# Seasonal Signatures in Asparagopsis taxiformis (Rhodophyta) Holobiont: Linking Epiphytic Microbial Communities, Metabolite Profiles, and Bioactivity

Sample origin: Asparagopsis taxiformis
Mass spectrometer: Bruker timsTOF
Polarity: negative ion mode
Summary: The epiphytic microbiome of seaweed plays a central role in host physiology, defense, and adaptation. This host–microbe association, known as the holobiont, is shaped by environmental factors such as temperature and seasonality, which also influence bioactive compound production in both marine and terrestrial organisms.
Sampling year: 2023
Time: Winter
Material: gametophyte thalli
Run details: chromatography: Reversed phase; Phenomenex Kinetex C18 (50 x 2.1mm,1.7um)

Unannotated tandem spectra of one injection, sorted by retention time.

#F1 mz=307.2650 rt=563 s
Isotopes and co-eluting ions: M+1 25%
**intense (above 25% of base peak)** 156.2441 271.2290 307.2674

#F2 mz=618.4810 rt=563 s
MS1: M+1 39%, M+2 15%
**intense (above 25% of base peak)** 363.1832 364.1874 531.3746 601.4465 602.4449 618.4797
**moderate (5-25%)** 337.7511

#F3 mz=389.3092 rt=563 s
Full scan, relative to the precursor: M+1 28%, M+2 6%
**intense (above 25% of base peak)** 329.2883

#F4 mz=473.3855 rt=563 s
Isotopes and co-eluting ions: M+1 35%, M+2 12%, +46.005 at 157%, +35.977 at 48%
**intense (above 25% of base peak)** 473.3848

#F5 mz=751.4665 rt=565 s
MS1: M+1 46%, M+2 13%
**intense (above 25% of base peak)** 751.4667
**moderate (5-25%)** 126.9037

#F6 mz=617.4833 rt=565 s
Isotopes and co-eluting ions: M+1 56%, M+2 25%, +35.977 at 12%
**intense (above 25% of base peak)** 363.1832 364.1819 531.3747 532.3757 601.4543 602.4534 617.4832
**moderate (5-25%)** 365.1787

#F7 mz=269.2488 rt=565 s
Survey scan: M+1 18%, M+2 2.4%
**intense (above 25% of base peak)** 269.2487
**moderate (5-25%)** 225.2232

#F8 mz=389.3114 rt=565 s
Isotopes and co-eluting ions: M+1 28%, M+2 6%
**intense (above 25% of base peak)** 329.2856

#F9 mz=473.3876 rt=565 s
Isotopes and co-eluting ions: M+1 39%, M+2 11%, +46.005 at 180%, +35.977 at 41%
**intense (above 25% of base peak)** 473.3827
**moderate (5-25%)** 473.2906

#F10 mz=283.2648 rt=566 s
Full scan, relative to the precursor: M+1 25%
**intense (above 25% of base peak)** 282.2527 283.2617

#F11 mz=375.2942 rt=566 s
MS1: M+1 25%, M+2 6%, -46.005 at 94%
**intense (above 25% of base peak)** 281.2508 299.0460

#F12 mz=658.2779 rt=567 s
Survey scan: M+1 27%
**intense (above 25% of base peak)** 126.9038

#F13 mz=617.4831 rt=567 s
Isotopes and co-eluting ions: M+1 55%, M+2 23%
**intense (above 25% of base peak)** 363.1849 364.1868 531.3656 532.3743 533.3738 601.4543 602.4517 617.4741

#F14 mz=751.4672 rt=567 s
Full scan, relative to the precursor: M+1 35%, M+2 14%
**intense (above 25% of base peak)** 751.4663

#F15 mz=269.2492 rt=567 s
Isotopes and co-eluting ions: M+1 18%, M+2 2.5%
**intense (above 25% of base peak)** 269.2491

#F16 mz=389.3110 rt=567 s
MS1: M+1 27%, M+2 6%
**intense (above 25% of base peak)** 329.2844

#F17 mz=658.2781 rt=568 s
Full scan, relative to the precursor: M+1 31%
**intense (above 25% of base peak)** 656.4214

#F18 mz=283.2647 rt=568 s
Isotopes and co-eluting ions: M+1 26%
**intense (above 25% of base peak)** 282.2522 283.2610

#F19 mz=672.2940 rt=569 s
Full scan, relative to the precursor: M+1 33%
**intense (above 25% of base peak)** 116.9269 282.2783 284.2593 448.2525

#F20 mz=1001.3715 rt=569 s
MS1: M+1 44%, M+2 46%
**intense (above 25% of base peak)** 126.9049 1001.3740
**moderate (5-25%)** 592.4304 998.4270

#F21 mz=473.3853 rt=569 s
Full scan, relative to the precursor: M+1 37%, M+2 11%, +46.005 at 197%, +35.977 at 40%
**intense (above 25% of base peak)** 457.3557 473.3842

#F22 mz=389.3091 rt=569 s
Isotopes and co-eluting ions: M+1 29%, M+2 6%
**intense (above 25% of base peak)** 329.2830

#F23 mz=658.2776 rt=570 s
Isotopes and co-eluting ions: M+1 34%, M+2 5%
**intense (above 25% of base peak)** 488.2634

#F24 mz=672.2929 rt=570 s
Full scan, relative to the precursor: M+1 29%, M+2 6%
**intense (above 25% of base peak)** 118.9916 284.2614 285.2639 488.2608

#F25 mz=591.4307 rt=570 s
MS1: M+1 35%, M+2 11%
**intense (above 25% of base peak)** 257.2127 349.2068 591.4324
**moderate (5-25%)** 116.9300 161.0998 222.1117 533.3489

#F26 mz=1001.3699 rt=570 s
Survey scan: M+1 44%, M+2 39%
**intense (above 25% of base peak)** 1001.3680
**moderate (5-25%)** 126.9051 716.3880

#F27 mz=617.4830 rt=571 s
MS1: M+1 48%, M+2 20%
**intense (above 25% of base peak)** 363.1838 531.3682 601.4521 617.4802
**moderate (5-25%)** 602.4332 602.4540

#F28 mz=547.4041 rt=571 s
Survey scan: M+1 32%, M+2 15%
**intense (above 25% of base peak)** 172.8428 227.2021 319.1919 547.4045
**moderate (5-25%)** 126.9045 213.1847 228.2014 333.2124

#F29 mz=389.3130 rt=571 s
**intense (above 25% of base peak)** 329.2812

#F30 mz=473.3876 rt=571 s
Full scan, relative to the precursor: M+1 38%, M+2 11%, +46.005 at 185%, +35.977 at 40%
**intense (above 25% of base peak)** 219.0877 473.3857

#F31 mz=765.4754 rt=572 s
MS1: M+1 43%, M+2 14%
**intense (above 25% of base peak)** 765.4803
**moderate (5-25%)** 253.2169 529.2608
**faint (below 5%)** 126.9040 258.2222 301.2088 301.2196 482.2604 530.2648 763.4642

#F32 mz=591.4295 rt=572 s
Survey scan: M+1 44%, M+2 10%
**intense (above 25% of base peak)** 241.2176 257.2112 349.2057 591.4301
**moderate (5-25%)** 116.9286 161.1009 258.2151 533.3477

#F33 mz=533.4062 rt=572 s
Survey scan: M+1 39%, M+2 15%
**intense (above 25% of base peak)** 126.9041 473.3860 474.3864
**moderate (5-25%)** 475.3844
**faint (below 5%)** 124.9912 417.9929 470.4313 475.3655

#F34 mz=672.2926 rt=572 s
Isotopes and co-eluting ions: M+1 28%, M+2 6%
**intense (above 25% of base peak)** 282.2748 284.2586 339.3227 468.2455 468.2577

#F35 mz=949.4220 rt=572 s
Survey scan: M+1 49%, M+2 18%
**intense (above 25% of base peak)** 126.9048 949.4182
**moderate (5-25%)** 491.3205

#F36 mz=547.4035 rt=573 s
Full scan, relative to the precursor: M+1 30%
**intense (above 25% of base peak)** 126.9060 172.8408 213.1882 227.2004 529.1771 547.4081

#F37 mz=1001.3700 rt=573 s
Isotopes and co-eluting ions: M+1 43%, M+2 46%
**intense (above 25% of base peak)** 1001.3772
**moderate (5-25%)** 126.9047

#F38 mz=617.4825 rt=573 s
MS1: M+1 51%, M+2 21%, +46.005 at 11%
**intense (above 25% of base peak)** 363.1833 531.3724 532.3783 601.4510 617.4874
**moderate (5-25%)** 126.9052 364.1837

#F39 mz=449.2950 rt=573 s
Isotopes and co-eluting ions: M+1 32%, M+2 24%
**intense (above 25% of base peak)** 363.1850 364.1868 433.2626
**moderate (5-25%)** 365.1924 434.2590

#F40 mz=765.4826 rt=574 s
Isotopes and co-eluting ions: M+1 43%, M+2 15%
**intense (above 25% of base peak)** 765.4814
**faint (below 5%)** 529.2575

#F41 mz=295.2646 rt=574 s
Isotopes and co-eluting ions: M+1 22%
**intense (above 25% of base peak)** 295.2647
**moderate (5-25%)** 222.1556

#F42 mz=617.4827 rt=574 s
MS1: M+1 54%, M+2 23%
**intense (above 25% of base peak)** 363.1859 364.1878 531.3726 601.4510 602.4559 603.4512
**moderate (5-25%)** 532.3642 532.3805 617.4899

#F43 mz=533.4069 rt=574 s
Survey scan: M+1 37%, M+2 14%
**intense (above 25% of base peak)** 473.3863 474.3881
**moderate (5-25%)** 126.9049
**faint (below 5%)** 387.2745 457.3508 472.9173 473.4144 473.4296 475.3708 475.3801

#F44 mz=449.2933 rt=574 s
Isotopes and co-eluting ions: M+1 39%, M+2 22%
**intense (above 25% of base peak)** 363.1846 364.1867 365.1868 433.2640
**moderate (5-25%)** 364.1663 434.2670

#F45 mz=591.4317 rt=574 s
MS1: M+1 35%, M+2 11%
**intense (above 25% of base peak)** 257.2134 349.2048 533.3511 591.4286
**moderate (5-25%)** 116.9264 161.0992 241.2166

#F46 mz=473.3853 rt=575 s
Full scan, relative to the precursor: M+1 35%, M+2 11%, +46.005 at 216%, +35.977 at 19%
**intense (above 25% of base peak)** 473.3849

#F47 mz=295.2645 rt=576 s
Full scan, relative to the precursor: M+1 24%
**intense (above 25% of base peak)** 295.2650

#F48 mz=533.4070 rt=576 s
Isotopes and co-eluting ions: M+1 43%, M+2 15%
**intense (above 25% of base peak)** 473.3853 474.3871
**moderate (5-25%)** 475.3849
**faint (below 5%)** 126.9037 219.0822 312.2938

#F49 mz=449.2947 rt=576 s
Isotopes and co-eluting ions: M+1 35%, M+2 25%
**intense (above 25% of base peak)** 363.1845 364.1881 433.2648
**moderate (5-25%)** 365.1900 434.2621

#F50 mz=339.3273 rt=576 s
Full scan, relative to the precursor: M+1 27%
**intense (above 25% of base peak)** 339.3274
**moderate (5-25%)** 295.2632

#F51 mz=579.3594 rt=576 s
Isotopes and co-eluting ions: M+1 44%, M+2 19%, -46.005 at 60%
**intense (above 25% of base peak)** 324.2552 533.3541 534.3511 577.4440

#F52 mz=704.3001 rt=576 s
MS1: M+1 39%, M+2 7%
**intense (above 25% of base peak)** 642.5735 643.5837
**moderate (5-25%)** 126.9038 641.5717 644.5717

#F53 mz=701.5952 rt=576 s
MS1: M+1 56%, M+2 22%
**intense (above 25% of base peak)** 312.2910 641.5685 642.5740
**moderate (5-25%)** 126.9056 193.1531 313.2866 313.2977 456.2662 496.2838 516.2874

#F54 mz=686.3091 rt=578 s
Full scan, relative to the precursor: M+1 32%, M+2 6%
**intense (above 25% of base peak)** 312.2943 641.5704
**moderate (5-25%)** 313.2946 496.2885 516.2911 651.4980

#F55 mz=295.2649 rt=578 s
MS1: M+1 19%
**intense (above 25% of base peak)** 295.2648

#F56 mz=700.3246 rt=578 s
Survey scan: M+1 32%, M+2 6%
**intense (above 25% of base peak)** 312.2922 313.2936 476.2748 641.5749 642.5775
**moderate (5-25%)** 126.9050 456.2699 496.2822 516.2865

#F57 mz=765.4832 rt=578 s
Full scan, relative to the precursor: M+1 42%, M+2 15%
**intense (above 25% of base peak)** 765.4827
**faint (below 5%)** 529.2599

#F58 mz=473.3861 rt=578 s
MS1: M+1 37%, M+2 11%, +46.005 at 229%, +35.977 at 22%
**intense (above 25% of base peak)** 457.3586 473.3844

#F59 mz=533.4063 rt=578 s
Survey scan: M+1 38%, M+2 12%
**intense (above 25% of base peak)** 473.3848 474.3857
**moderate (5-25%)** 126.9065
**faint (below 5%)** 124.9917 219.0840 475.3834 475.4087

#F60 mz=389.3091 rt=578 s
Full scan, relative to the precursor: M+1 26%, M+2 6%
**intense (above 25% of base peak)** 329.2886

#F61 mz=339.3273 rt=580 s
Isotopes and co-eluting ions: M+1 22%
**intense (above 25% of base peak)** 339.3275
**moderate (5-25%)** 295.2637

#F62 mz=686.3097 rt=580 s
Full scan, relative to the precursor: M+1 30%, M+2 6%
**intense (above 25% of base peak)** 312.2946 313.2951 496.2838 540.2767 641.5754 642.5765

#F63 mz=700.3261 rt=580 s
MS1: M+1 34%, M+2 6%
**intense (above 25% of base peak)** 312.2903 641.5746
**moderate (5-25%)** 456.2701 476.2758 496.2789 516.2923 517.2928 541.2741 560.2789 642.5793

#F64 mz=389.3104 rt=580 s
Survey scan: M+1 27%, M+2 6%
**intense (above 25% of base peak)** 329.2899

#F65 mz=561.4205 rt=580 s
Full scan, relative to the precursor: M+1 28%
**intense (above 25% of base peak)** 227.2021 333.2133 561.4169
**moderate (5-25%)** 241.2188 242.2202 319.1915 502.4227

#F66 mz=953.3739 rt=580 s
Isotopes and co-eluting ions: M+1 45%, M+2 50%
**intense (above 25% of base peak)** 295.2665 953.3742
**moderate (5-25%)** 126.9054

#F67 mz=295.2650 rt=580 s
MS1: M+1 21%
**intense (above 25% of base peak)** 295.2648

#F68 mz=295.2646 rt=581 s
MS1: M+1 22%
**intense (above 25% of base peak)** 295.2648
**faint (below 5%)** 295.2401

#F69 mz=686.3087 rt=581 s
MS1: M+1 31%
**intense (above 25% of base peak)** 312.2921 313.2955 641.5406 641.5699 642.5783
**moderate (5-25%)** 423.2344 476.2744 650.4706

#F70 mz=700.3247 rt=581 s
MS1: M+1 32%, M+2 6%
**intense (above 25% of base peak)** 312.2901 641.5725
**moderate (5-25%)** 284.8547 313.2940 456.2681 476.2730 496.2790 516.2826 540.2732 642.5681

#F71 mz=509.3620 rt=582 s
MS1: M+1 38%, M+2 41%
**intense (above 25% of base peak)** 126.9051

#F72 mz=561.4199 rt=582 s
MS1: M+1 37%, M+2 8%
**intense (above 25% of base peak)** 227.2034 241.2190 561.4174
**moderate (5-25%)** 228.2083

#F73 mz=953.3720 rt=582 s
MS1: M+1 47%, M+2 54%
**intense (above 25% of base peak)** 126.9062 953.3721
**moderate (5-25%)** 825.4625

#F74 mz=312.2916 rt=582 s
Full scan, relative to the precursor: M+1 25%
**intense (above 25% of base peak)** 126.9051

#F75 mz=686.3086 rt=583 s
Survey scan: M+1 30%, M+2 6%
**intense (above 25% of base peak)** 312.2905 641.5716
**moderate (5-25%)** 313.2888 391.0160 476.2755 496.2783 516.2889 642.5791

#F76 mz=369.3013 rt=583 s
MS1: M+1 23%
**intense (above 25% of base peak)** 369.3405

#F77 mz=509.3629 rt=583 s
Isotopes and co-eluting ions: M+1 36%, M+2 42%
**intense (above 25% of base peak)** 509.2602

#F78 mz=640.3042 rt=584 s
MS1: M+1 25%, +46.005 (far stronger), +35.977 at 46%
**intense (above 25% of base peak)** 161.0992

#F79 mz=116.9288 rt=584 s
**intense (above 25% of base peak)** 100.9260 116.9286

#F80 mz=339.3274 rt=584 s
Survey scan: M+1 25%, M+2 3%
**intense (above 25% of base peak)** 339.3271
**faint (below 5%)** 295.2687

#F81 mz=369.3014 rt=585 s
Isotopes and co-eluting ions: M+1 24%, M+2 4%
**intense (above 25% of base peak)** 241.2152

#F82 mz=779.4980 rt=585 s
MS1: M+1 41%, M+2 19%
**intense (above 25% of base peak)** 779.4987
**moderate (5-25%)** 474.3691

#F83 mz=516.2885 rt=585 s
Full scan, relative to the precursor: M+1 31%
**intense (above 25% of base peak)** 437.1909 473.3783

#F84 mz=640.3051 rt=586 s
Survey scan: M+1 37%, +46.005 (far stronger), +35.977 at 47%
**intense (above 25% of base peak)** 161.1025 310.2816

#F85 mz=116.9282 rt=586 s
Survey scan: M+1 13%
**intense (above 25% of base peak)** 116.9275

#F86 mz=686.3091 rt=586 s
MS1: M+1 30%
**intense (above 25% of base peak)** 312.2919 641.5720
**moderate (5-25%)** 126.9047 264.9897 313.2955 391.0183 476.2772 496.2818 516.2873

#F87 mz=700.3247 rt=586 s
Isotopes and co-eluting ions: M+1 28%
**intense (above 25% of base peak)** 312.2908 641.5752
**moderate (5-25%)** 305.0037 313.2945 456.2697 476.2784 496.2842 497.2864 516.2895 642.5775

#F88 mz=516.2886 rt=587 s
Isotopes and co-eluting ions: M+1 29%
**intense (above 25% of base peak)** 208.1650 465.2331 473.3890

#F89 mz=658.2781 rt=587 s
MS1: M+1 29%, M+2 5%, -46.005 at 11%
**intense (above 25% of base peak)** 126.9054 312.2897

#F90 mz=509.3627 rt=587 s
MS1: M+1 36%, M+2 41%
**intense (above 25% of base peak)** 509.2435

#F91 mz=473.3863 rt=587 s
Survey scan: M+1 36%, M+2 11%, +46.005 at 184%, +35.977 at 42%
**intense (above 25% of base peak)** 473.3861

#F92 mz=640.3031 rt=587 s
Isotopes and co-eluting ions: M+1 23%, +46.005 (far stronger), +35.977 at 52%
**intense (above 25% of base peak)** 161.0999

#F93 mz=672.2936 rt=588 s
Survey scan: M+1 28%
**intense (above 25% of base peak)** 284.2600
**moderate (5-25%)** 126.9039 282.2837 339.3277 340.3309 428.2432 468.2469 488.2535 489.2562

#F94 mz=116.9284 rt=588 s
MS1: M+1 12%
**intense (above 25% of base peak)** 100.9246 116.9296

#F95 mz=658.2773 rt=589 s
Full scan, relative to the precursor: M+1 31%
**intense (above 25% of base peak)** 284.2599 312.2946

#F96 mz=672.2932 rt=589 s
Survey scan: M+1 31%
**intense (above 25% of base peak)** 284.2593 339.3270
**moderate (5-25%)** 282.2823 283.8857 285.2660 305.0076 340.3261 448.2417 468.2478 488.2536

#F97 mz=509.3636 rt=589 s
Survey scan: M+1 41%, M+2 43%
**intense (above 25% of base peak)** 509.2599

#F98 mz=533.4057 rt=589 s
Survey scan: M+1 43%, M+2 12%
**intense (above 25% of base peak)** 473.3856 474.3878
**moderate (5-25%)** 126.9044 475.3849
**faint (below 5%)** 312.2874

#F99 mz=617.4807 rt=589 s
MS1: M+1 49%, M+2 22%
**intense (above 25% of base peak)** 363.1846 531.3738 532.3734 601.4532 602.4536 603.4473
**moderate (5-25%)** 364.1910 533.3678

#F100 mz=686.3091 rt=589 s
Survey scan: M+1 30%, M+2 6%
**intense (above 25% of base peak)** 312.2915 456.2711 476.2769 641.5730
**moderate (5-25%)** 313.2911 485.9364 516.2910 642.5819
